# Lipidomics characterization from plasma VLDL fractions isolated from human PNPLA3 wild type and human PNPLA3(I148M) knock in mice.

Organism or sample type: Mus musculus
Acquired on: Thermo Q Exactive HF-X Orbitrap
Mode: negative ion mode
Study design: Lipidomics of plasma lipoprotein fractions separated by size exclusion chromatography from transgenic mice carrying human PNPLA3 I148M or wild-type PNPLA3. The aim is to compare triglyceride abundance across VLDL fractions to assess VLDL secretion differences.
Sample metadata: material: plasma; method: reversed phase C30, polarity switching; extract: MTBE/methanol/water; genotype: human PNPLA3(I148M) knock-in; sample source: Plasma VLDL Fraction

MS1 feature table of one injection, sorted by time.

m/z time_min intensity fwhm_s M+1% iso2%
317.966 20.08 9.1e4 34 - -
344.091 20.08 8.9e4 8 - -
208.072 20.08 7.6e4 17 - -
213.099 20.08 6.5e4 11 - -
325.034 20.08 5.6e4 6 - -
212.911 20.10 1.0e5 34 - -
456.898 20.10 7.4e4 9 - -
248.937 20.11 1.3e5 9 - -
253.089 20.11 8.7e4 13 - -
324.977 20.11 7.2e4 8 - -
397.369 20.11 6.9e4 13 - -
521.915 20.11 5.2e4 6 - -
257.126 20.14 8.6e4 7 - -
511.474 20.14 8.3e4 18 - -
236.106 20.14 6.8e4 4 - -
595.568 20.16 1.3e5 83 - -
709.647 20.17 1.2e5 28 - -
372.127 20.18 9.0e4 39 - -
654.826 20.18 7.4e4 22 - -
248.827 20.20 9.1e4 21 - -
230.041 20.21 9.8e4 134 - -
384.084 20.21 8.5e4 17 - -
840.946 20.21 8.3e4 26 - -
224.931 20.24 1.5e5 13 - -
262.124 20.26 8.1e4 15 - -
538.927 20.27 7.6e4 12 - -
231.049 20.27 7.6e4 33 - -
426.951 20.29 8.8e4 19 - -
468.451 20.29 6.9e4 15 - -
486.952 20.29 6.4e4 5 - -
361.149 20.29 6.1e4 9 - -
300.976 20.30 1.0e5 47 - -
247.795 20.30 7.7e4 16 - -
553.502 20.30 6.4e4 12 - -
224.935 20.32 1.5e5 11 - -
396.892 20.32 1.3e5 3 - -
249.214 20.32 1.1e5 22 - -
315.082 20.32 9.9e4 37 - -
250.160 20.33 9.7e4 22 - -
466.944 20.33 8.2e4 13 - -
236.105 20.33 8.2e4 7 - -
427.157 20.33 8.0e4 7 - -
324.977 20.33 7.4e4 12 - -
506.873 20.35 8.4e4 8 - -
301.525 20.35 7.2e4 33 - -
426.985 20.35 6.9e4 6 - -
453.136 20.35 5.8e4 8 - -
458.895 20.36 9.7e4 17 - -
278.111 20.36 9.3e4 8 - -
399.150 20.36 7.3e4 8 - -
490.859 20.36 6.4e4 9 - -
421.942 20.36 6.1e4 5 - -
508.894 20.36 5.9e4 10 - -
365.135 20.38 8.9e4 19 - -
472.913 20.38 8.0e4 9 - -
327.093 20.38 7.5e4 5 - -
315.104 20.38 6.9e4 10 - -
228.905 20.38 5.3e4 6 - -
371.169 20.39 9.3e4 22 - -
294.179 20.39 8.5e4 26 - -
249.120 20.41 8.9e4 12 - -
301.077 20.41 7.4e4 9 - -
584.841 20.41 5.9e4 9 - -
331.113 20.42 9.5e4 56 - -
854.961 20.45 7.9e4 7 - -
224.932 20.47 1.5e5 17 - -
538.529 20.47 8.0e4 6 - -
258.121 20.47 6.7e4 18 - -
442.894 20.48 9.2e4 15 - -
522.911 20.48 9.0e4 22 - -
375.164 20.48 8.5e4 38 - -
496.483 20.48 7.9e4 6 - -
386.130 20.49 8.9e4 15 - -
249.150 20.49 8.9e4 9 - -
625.578 20.49 7.4e4 8 - -
470.912 20.49 6.7e4 4 - -
403.159 20.49 6.3e4 10 - -
232.932 20.51 1.2e5 34 - -
586.838 20.51 9.7e4 11 - -
396.891 20.51 8.5e4 6 - -
542.855 20.51 8.1e4 19 - -
219.098 20.51 7.7e4 11 - -
262.124 20.51 7.1e4 5 - -
246.121 20.51 6.9e4 30 - -
594.592 20.51 6.8e4 14 - -
649.652 20.51 5.5e4 11 - -
262.990 20.52 1.2e5 31 - -
236.106 20.52 1.1e5 15 - -
315.143 20.52 7.1e4 18 - -
426.985 20.52 6.5e4 4 - -
257.126 20.54 9.7e4 10 - -
227.115 20.54 7.4e4 9 - -
594.964 20.54 6.4e4 12 - -
262.075 20.55 1.4e5 17 - -
249.023 20.55 9.1e4 5 - -
538.927 20.55 7.8e4 31 - -
229.107 20.57 5.6e4 4 - -
618.868 20.58 1.0e5 12 - -
793.630 20.58 8.0e4 30 - -
203.020 20.58 5.8e4 5 - -
